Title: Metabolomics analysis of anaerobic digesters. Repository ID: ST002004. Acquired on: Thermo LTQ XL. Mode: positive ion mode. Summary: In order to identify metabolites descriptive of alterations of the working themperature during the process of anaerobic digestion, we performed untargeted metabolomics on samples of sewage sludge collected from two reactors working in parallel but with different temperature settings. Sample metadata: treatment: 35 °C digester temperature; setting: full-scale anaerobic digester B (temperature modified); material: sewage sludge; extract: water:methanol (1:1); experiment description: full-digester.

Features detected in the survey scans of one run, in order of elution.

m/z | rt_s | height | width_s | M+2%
345.231 | 254 | 1.5e4 | 60 | -
59.060 | 256 | 1.4e5 | 25 | -
74.096 | 256 | 1.2e5 | 41 | -
137.050 | 256 | 1.6e4 | 12 | -
64.015 | 257 | 3.2e5 | 19 | -
60.044 | 257 | 2.7e5 | 17 | -
81.987 | 258 | 1.6e4 | 24 | -
213.054 | 261 | 1.1e4 | 55 | -
377.145 | 262 | 2.9e4 | 55 | -
199.180 | 262 | 1.7e4 | 68 | -
165.113 | 262 | 8.3e3 | 13 | -
164.037 | 263 | 1.0e4 | 49 | -
69.044 | 265 | 2.0e5 | 4 | -
69.044 | 267 | 1.9e5 | 11 | -
177.032 | 267 | 2.3e4 | 29 | -
137.042 | 270 | 1.7e4 | 7 | -
112.050 | 270 | 8.6e3 | 11 | -
99.055 | 270 | 8.5e3 | 26 | -
162.946 | 272 | 8.7e3 | 27 | -
60.044 | 273 | 2.4e5 | 6 | -
226.180 | 273 | 1.3e5 | 5 | -
137.043 | 274 | 1.9e4 | 4 | -
269.080 | 274 | 1.7e4 | 21 | -
113.071 | 275 | 9.0e3 | 53 | -
268.098 | 277 | 8.7e3 | 5 | -
164.110 | 278 | 2.0e5 | 19 | -
287.116 | 279 | 7.2e4 | 32 | -
139.050 | 279 | 5.5e4 | 8 | -
83.060 | 279 | 2.7e4 | 120 | -
64.015 | 282 | 3.1e5 | 5 | -
69.044 | 282 | 2.3e5 | 5 | -
164.110 | 283 | 2.0e5 | 8 | -
212.164 | 283 | 8.5e3 | 12 | -
378.321 | 283 | 8.4e3 | 55 | -
230.175 | 283 | 2.8e4 | 10 | -
114.091 | 283 | 1.6e4 | 18 | -
193.143 | 283 | 1.2e4 | 42 | -
258.242 | 283 | 1.1e4 | 36 | -
365.157 | 283 | 9.8e3 | 71 | -
263.009 | 285 | 8.3e3 | 23 | -
286.106 | 287 | 1.1e4 | 29 | -
118.086 | 288 | 9.2e3 | 14 | -
136.061 | 289 | 2.9e5 | 5 | -
130.159 | 289 | 9.7e4 | 92 | -
60.044 | 290 | 2.8e5 | 20 | -
59.060 | 290 | 1.4e5 | 17 | -
74.096 | 290 | 1.1e5 | 25 | -
136.061 | 291 | 2.6e5 | 12 | -
112.050 | 292 | 1.2e4 | 20 | -
64.015 | 294 | 3.3e5 | 8 | -
79.988 | 294 | 1.1e4 | 6 | -
69.044 | 298 | 2.7e5 | 9 | -
60.044 | 299 | 2.9e5 | 11 | -
178.072 | 299 | 9.3e3 | 14 | -
96.921 | 299 | 9.0e3 | 8 | -
182.948 | 300 | 1.5e4 | 4 | -
286.107 | 301 | 1.2e4 | 15 | -
268.098 | 301 | 1.2e4 | 7 | -
165.113 | 301 | 1.0e4 | 23 | -
286.122 | 302 | 1.1e4 | 7 | -
482.408 | 302 | 9.5e3 | 8 | -
60.044 | 305 | 3.0e5 | 7 | -
69.044 | 305 | 2.5e5 | 7 | -
111.066 | 305 | 1.7e4 | 13 | -
164.110 | 306 | 2.6e5 | 20 | -
242.113 | 306 | 1.3e4 | 41 | -
171.149 | 307 | 8.8e4 | 226 | -
399.260 | 307 | 1.5e4 | 20 | -
60.044 | 309 | 3.0e5 | 4 | -
286.120 | 309 | 1.9e4 | 19 | -
161.091 | 310 | 2.2e4 | 27 | -
81.987 | 311 | 2.4e4 | 25 | -
137.043 | 311 | 1.5e4 | 6 | -
59.060 | 312 | 1.9e5 | 22 | -
165.113 | 314 | 1.5e4 | 14 | -
424.363 | 314 | 8.9e3 | 11 | -
126.066 | 315 | 1.9e4 | 34 | -
114.091 | 315 | 1.8e4 | 7 | -
512.414 | 315 | 8.3e3 | 46 | -
554.193 | 316 | 1.0e4 | 29 | -
307.043 | 317 | 4.5e4 | 39 | -
81.987 | 317 | 2.6e4 | 6 | -
111.066 | 318 | 1.8e4 | 17 | -
370.295 | 319 | 2.3e4 | 162 | -
216.159 | 319 | 1.8e4 | 8 | -
414.320 | 319 | 1.7e4 | 24 | -
242.113 | 319 | 1.5e4 | 19 | -
284.098 | 319 | 1.0e4 | 53 | -
164.110 | 320 | 3.7e5 | 15 | -
69.044 | 320 | 2.9e5 | 7 | -
59.060 | 320 | 2.0e5 | 9 | -
482.404 | 320 | 1.5e4 | 22 | -
137.043 | 320 | 1.2e4 | 7 | -
291.069 | 320 | 1.1e4 | 20 | -
267.172 | 320 | 1.0e4 | 16 | -
350.326 | 320 | 9.4e3 | 24 | -
175.107 | 321 | 1.4e4 | 22 | -
141.065 | 321 | 1.1e4 | 37 | -
228.196 | 325 | 8.9e3 | 34 | -
60.044 | 325 | 3.4e5 | 7 | -
69.044 | 326 | 3.0e5 | 14 | -
286.105 | 326 | 1.8e4 | 9 | -
60.044 | 327 | 3.3e5 | 4 | -
195.122 | 327 | 1.2e4 | 68 | -
286.107 | 328 | 2.1e4 | 23 | -
302.305 | 328 | 1.9e4 | 39 | -
105.042 | 328 | 1.4e4 | 18 | -
179.972 | 328 | 1.1e4 | 36 | -
165.109 | 329 | 1.3e4 | 31 | -
570.456 | 329 | 9.0e3 | 22 | -
59.060 | 331 | 2.4e5 | 7 | -
269.080 | 331 | 5.6e4 | 62 | -
151.096 | 333 | 1.9e4 | 14 | -
391.284 | 333 | 1.2e4 | 13 | -
101.071 | 336 | 3.4e4 | 17 | -
70.048 | 337 | 9.2e3 | 50 | -
165.113 | 338 | 2.2e4 | 18 | -
268.097 | 338 | 1.8e4 | 20 | -
168.068 | 338 | 1.3e4 | 69 | -
181.028 | 338 | 1.0e4 | 26 | -
380.191 | 338 | 1.3e4 | 6 | -
286.125 | 338 | 8.9e3 | 14 | -
118.086 | 339 | 1.7e4 | 11 | -
251.077 | 340 | 1.1e4 | 21 | -
59.060 | 341 | 3.2e5 | 14 | -
406.202 | 341 | 8.5e3 | 28 | -
177.032 | 342 | 5.8e4 | 67 | -
141.065 | 342 | 1.1e4 | 18 | -
388.254 | 344 | 9.0e4 | 62 | -
409.183 | 344 | 1.4e4 | 41 | -
205.118 | 344 | 1.0e4 | 19 | -
286.120 | 345 | 2.1e4 | 27 | -
83.060 | 346 | 4.0e4 | 53 | -
165.109 | 346 | 1.5e4 | 9 | -
60.044 | 347 | 3.7e5 | 5 | -
69.044 | 347 | 3.4e5 | 9 | -
307.036 | 347 | 1.1e4 | 38 | -
172.152 | 347 | 8.7e3 | 58 | -
371.227 | 348 | 8.5e3 | 17 | -
165.113 | 350 | 2.1e4 | 16 | -
60.044 | 351 | 3.5e5 | 9 | -
105.042 | 351 | 1.7e4 | 31 | -
145.097 | 351 | 1.6e4 | 28 | -
89.079 | 351 | 1.6e4 | 21 | -
326.066 | 351 | 9.0e3 | 15 | -
286.108 | 352 | 3.0e4 | 13 | -
364.091 | 353 | 1.5e4 | 17 | -
129.065 | 354 | 1.1e4 | 67 | -
137.045 | 355 | 1.2e5 | 9 | -
286.097 | 355 | 1.1e4 | 12 | -
59.060 | 356 | 3.6e5 | 14 | -
81.987 | 356 | 4.7e4 | 47 | -
228.195 | 356 | 1.1e4 | 27 | -
289.113 | 356 | 1.0e4 | 19 | -
389.062 | 356 | 9.3e3 | 10 | -
113.071 | 358 | 1.8e4 | 16 | -
369.028 | 358 | 8.2e3 | 12 | -
104.992 | 359 | 1.4e4 | 13 | -
455.352 | 359 | 1.2e4 | 10 | -
370.331 | 359 | 9.7e3 | 42 | -
112.050 | 360 | 2.3e5 | 5 | -
268.097 | 360 | 2.7e4 | 6 | -
158.153 | 361 | 8.8e3 | 23 | -
60.044 | 362 | 3.0e5 | 10 | -
288.110 | 362 | 1.3e5 | 57 | -
553.208 | 362 | 2.4e4 | 28 | -
325.072 | 362 | 1.3e4 | 37 | -
286.129 | 362 | 1.2e4 | 19 | -
251.069 | 363 | 1.5e4 | 57 | -
113.070 | 364 | 1.9e4 | 37 | -
143.081 | 364 | 1.6e4 | 10 | -
387.242 | 364 | 9.2e3 | 31 | -
286.088 | 364 | 8.6e3 | 6 | -
288.117 | 365 | 2.3e4 | 38 | -
277.960 | 365 | 9.4e3 | 48 | -
284.222 | 365 | 8.8e3 | 7 | -
149.022 | 366 | 8.5e3 | 33 | -
368.028 | 367 | 3.9e4 | 93 | -
286.107 | 367 | 3.4e4 | 7 | -
114.091 | 367 | 2.2e4 | 63 | -
571.219 | 367 | 1.5e4 | 28 | -
389.062 | 367 | 8.6e3 | 9 | -
103.955 | 367 | 8.5e3 | 17 | -
287.117 | 368 | 2.3e5 | 57 | -
146.980 | 368 | 5.8e4 | 50 | -
404.249 | 368 | 3.7e4 | 40 | -
286.120 | 368 | 3.2e4 | 23 | -
286.105 | 368 | 2.8e4 | 5 | -
105.042 | 368 | 2.2e4 | 36 | -
302.305 | 368 | 1.9e4 | 25 | -
131.081 | 368 | 1.2e4 | 6 | -
166.072 | 368 | 1.2e4 | 15 | -
441.343 | 368 | 1.1e4 | 15 | -
609.175 | 368 | 8.8e3 | 22 | -
386.238 | 369 | 4.3e4 | 37 | -
260.933 | 369 | 2.3e4 | 30 | -
96.921 | 369 | 1.5e4 | 20 | -
333.263 | 369 | 1.4e4 | 13 | -
120.966 | 369 | 9.8e3 | 10 | -
222.097 | 369 | 9.7e3 | 34 | -
182.948 | 370 | 2.7e4 | 21 | -
350.290 | 370 | 1.3e4 | 11 | -
453.211 | 370 | 8.8e3 | 12 | -
515.243 | 370 | 4.1e4 | 9 | -
268.097 | 370 | 2.9e4 | 10 | -
181.028 | 370 | 1.8e4 | 17 | -
526.431 | 370 | 1.3e4 | 5 | -
65.019 | 371 | 1.5e4 | 22 | -
127.086 | 371 | 1.4e4 | 7 | -
198.922 | 371 | 1.0e4 | 39 | -
152.056 | 372 | 1.5e5 | 7 | -
286.123 | 372 | 2.0e4 | 12 | -
140.001 | 372 | 1.7e4 | 15 | -
355.245 | 372 | 1.5e4 | 9 | -
124.087 | 373 | 1.6e4 | 9 | -
60.044 | 374 | 2.8e5 | 5 | -
144.982 | 374 | 1.5e5 | 58 | -
74.096 | 374 | 1.2e5 | 73 | -
268.098 | 374 | 2.3e4 | 11 | -
286.107 | 374 | 2.1e4 | 16 | -
513.203 | 374 | 1.8e4 | 26 | -
326.068 | 374 | 1.5e4 | 28 | -
242.284 | 374 | 1.3e4 | 19 | -
286.129 | 374 | 1.1e4 | 7 | -
80.948 | 374 | 8.9e3 | 7 | -
111.066 | 375 | 2.1e4 | 12 | -
289.113 | 375 | 1.2e4 | 8 | -
344.315 | 375 | 9.4e3 | 15 | -
124.086 | 376 | 1.9e4 | 82 | -
164.106 | 376 | 1.6e4 | 6 | -
242.080 | 376 | 1.0e4 | 13 | -
258.181 | 376 | 1.0e4 | 25 | -
178.125 | 376 | 8.9e3 | 19 | -
433.283 | 377 | 2.2e4 | 30 | -
164.106 | 377 | 1.8e4 | 9 | -
112.048 | 377 | 1.3e4 | 16 | -
407.167 | 377 | 1.2e4 | 33 | -
325.073 | 378 | 1.5e4 | 34 | -
152.056 | 379 | 2.6e5 | 7 | -
105.042 | 379 | 1.5e4 | 13 | -
112.895 | 379 | 1.3e4 | 9 | -
431.268 | 379 | 8.6e3 | 30 | -
165.109 | 379 | 4.2e4 | 16 | -
120.966 | 379 | 2.2e4 | 24 | -
166.974 | 379 | 1.9e4 | 10 | -
96.921 | 380 | 2.0e4 | 10 | -
315.084 | 380 | 1.2e4 | 20 | -
553.209 | 380 | 1.2e4 | 24 | -
74.096 | 381 | 9.5e4 | 4 | -
164.106 | 381 | 1.7e4 | 24 | -
205.874 | 381 | 8.3e3 | 23 | -
413.287 | 382 | 1.6e4 | 15 | -
408.332 | 382 | 1.0e4 | 13 | -
432.280 | 383 | 1.2e5 | 22 | -
294.154 | 383 | 1.5e4 | 19 | -
372.347 | 383 | 1.0e4 | 21 | -
113.071 | 384 | 2.4e4 | 25 | -
266.053 | 384 | 1.8e4 | 22 | -
437.235 | 384 | 1.2e4 | 21 | -
113.053 | 385 | 2.2e4 | 16 | -
453.209 | 385 | 2.1e4 | 15 | -
451.193 | 385 | 1.3e4 | 25 | -
105.042 | 385 | 1.3e4 | 5 | -
172.152 | 385 | 1.2e4 | 15 | -
124.087 | 385 | 1.2e4 | 3 | -
282.048 | 385 | 8.3e3 | 8 | -
60.044 | 387 | 2.1e5 | 6 | -
104.992 | 387 | 3.9e4 | 5 | -
80.947 | 387 | 8.3e3 | 13 | -
165.109 | 388 | 4.7e4 | 12 | -
339.141 | 388 | 3.2e4 | 14 | -
274.237 | 389 | 1.0e4 | 15 | -
104.992 | 390 | 3.1e4 | 13 | -
112.895 | 390 | 1.4e4 | 23 | -
152.056 | 391 | 3.3e5 | 7 | -
456.192 | 391 | 2.0e4 | 11 | -
250.079 | 392 | 1.1e4 | 15 | -
254.175 | 393 | 4.4e4 | 11 | -
430.264 | 393 | 3.9e4 | 35 | -
364.305 | 393 | 1.1e4 | 18 | -
165.109 | 394 | 4.9e4 | 7 | -
344.167 | 394 | 9.8e3 | 10 | -
60.044 | 396 | 2.4e5 | 5 | -
455.188 | 396 | 9.2e4 | 14 | -
286.150 | 396 | 1.3e4 | 6 | -
469.204 | 396 | 1.2e4 | 22 | -
170.128 | 396 | 8.8e3 | 21 | -
453.356 | 397 | 1.7e4 | 19 | -
331.008 | 397 | 1.5e4 | 34 | -
453.327 | 397 | 1.2e4 | 10 | -
192.141 | 398 | 1.3e4 | 22 | -
498.238 | 398 | 8.7e3 | 13 | -
448.275 | 399 | 3.5e4 | 25 | -
379.147 | 399 | 9.2e3 | 17 | -
255.178 | 399 | 8.4e3 | 13 | -
471.182 | 399 | 2.8e4 | 11 | -
481.261 | 399 | 1.8e4 | 15 | -
493.304 | 399 | 1.8e4 | 10 | -
494.299 | 399 | 9.2e3 | 12 | -
455.349 | 400 | 4.1e4 | 16 | -
475.310 | 400 | 3.5e4 | 13 | -
347.167 | 400 | 1.2e4 | 25 | -
81.044 | 400 | 9.9e3 | 22 | -
60.044 | 401 | 2.9e5 | 5 | -
286.119 | 401 | 2.7e4 | 11 | -
83.060 | 401 | 1.6e4 | 9 | -
136.940 | 401 | 1.2e4 | 51 | -
290.085 | 402 | 1.4e4 | 16 | -
165.109 | 403 | 5.2e4 | 6 | -
526.430 | 403 | 1.3e4 | 31 | -
459.351 | 403 | 8.7e3 | 23 | -
476.305 | 404 | 1.2e5 | 22 | -
512.399 | 404 | 3.3e4 | 17 | -
343.215 | 404 | 1.8e4 | 14 | -
269.107 | 404 | 1.8e4 | 37 | -
190.012 | 404 | 1.5e4 | 16 | -
498.400 | 404 | 1.1e4 | 15 | -
158.153 | 404 | 9.6e3 | 26 | -
60.044 | 405 | 2.6e5 | 7 | -
453.329 | 405 | 2.3e4 | 11 | -
453.332 | 405 | 2.0e4 | 7 | -
497.256 | 405 | 1.1e4 | 28 | -
391.284 | 405 | 9.0e3 | 9 | -
511.395 | 407 | 1.2e5 | 18 | -
306.060 | 407 | 3.4e4 | 18 | -
105.042 | 407 | 1.1e4 | 22 | -
408.332 | 407 | 1.1e4 | 14 | -
66.150 | 407 | 8.5e3 | 55 | -
342.212 | 407 | 1.0e5 | 27 | -
360.222 | 407 | 6.0e4 | 29 | -
497.234 | 407 | 3.7e4 | 15 | -
365.178 | 407 | 3.3e4 | 18 | -
381.152 | 407 | 3.0e4 | 15 | -
363.142 | 408 | 3.0e4 | 11 | -
164.105 | 408 | 1.8e4 | 18 | -
282.048 | 408 | 1.5e4 | 20 | -
406.202 | 409 | 1.6e5 | 22 | -
474.290 | 409 | 3.8e4 | 27 | -
513.229 | 409 | 1.4e4 | 22 | -
326.378 | 409 | 1.3e4 | 15 | -
302.268 | 409 | 1.2e4 | 14 | -
59.061 | 409 | 8.6e3 | 13 | -
244.092 | 411 | 2.1e5 | 17 | -
487.177 | 411 | 2.8e4 | 9 | -
495.219 | 411 | 1.7e4 | 12 | -
274.237 | 411 | 1.5e4 | 8 | -
355.136 | 411 | 1.3e4 | 6 | -
170.128 | 411 | 1.3e4 | 21 | -
223.074 | 411 | 1.0e4 | 22 | -
88.075 | 412 | 1.7e5 | 41 | -
111.066 | 412 | 2.4e4 | 32 | -
104.992 | 412 | 1.6e4 | 13 | -
113.071 | 412 | 8.7e3 | 13 | -
165.109 | 413 | 7.6e4 | 4 | -
111.066 | 415 | 2.7e4 | 7 | -
274.263 | 415 | 2.5e4 | 15 | -
491.319 | 415 | 9.8e3 | 13 | -
270.315 | 415 | 8.9e3 | 9 | -
274.251 | 416 | 1.2e4 | 12 | -
328.321 | 416 | 2.3e4 | 23 | -
274.285 | 416 | 2.2e4 | 16 | -
262.237 | 416 | 1.5e4 | 10 | -
274.246 | 416 | 1.1e4 | 7 | -
274.339 | 416 | 1.0e4 | 10 | -
274.208 | 416 | 9.8e3 | 6 | -
60.044 | 417 | 2.9e5 | 5 | -
300.289 | 417 | 2.8e5 | 5 | -
130.159 | 417 | 1.9e5 | 29 | -
304.299 | 417 | 6.7e4 | 10 | -
276.280 | 417 | 5.2e4 | 6 | -
274.238 | 417 | 1.6e4 | 6 | -
165.109 | 418 | 8.2e4 | 5 | -
358.342 | 418 | 4.1e4 | 9 | -
274.288 | 419 | 2.3e4 | 18 | -
614.447 | 419 | 1.7e4 | 10 | -
573.407 | 419 | 9.6e3 | 10 | -
519.319 | 419 | 8.3e3 | 17 | -
286.273 | 420 | 6.8e4 | 8 | -
643.468 | 420 | 1.7e4 | 11 | -
527.885 | 420 | 1.5e4 | 12 | -
212.118 | 420 | 1.2e4 | 13 | -
438.379 | 420 | 1.0e4 | 17 | -
272.258 | 421 | 2.1e5 | 7 | 11
164.106 | 421 | 3.1e4 | 9 | -
330.311 | 421 | 3.0e4 | 10 | -
358.367 | 421 | 3.0e4 | 24 | -
389.162 | 421 | 9.2e3 | 7 | -
518.316 | 422 | 2.9e4 | 26 | -
556.405 | 422 | 2.5e4 | 8 | -
69.044 | 422 | 1.9e4 | 13 | -
614.948 | 422 | 1.9e4 | 7 | -
672.490 | 422 | 1.7e4 | 5 | -
539.245 | 422 | 1.3e4 | 10 | -
520.331 | 423 | 1.3e5 | 23 | -
541.260 | 423 | 3.6e4 | 11 | -
585.425 | 423 | 3.3e4 | 7 | -
498.362 | 423 | 1.6e4 | 18 | -
83.060 | 423 | 1.1e4 | 18 | -
177.032 | 423 | 8.8e3 | 15 | -
322.054 | 424 | 3.1e4 | 14 | -
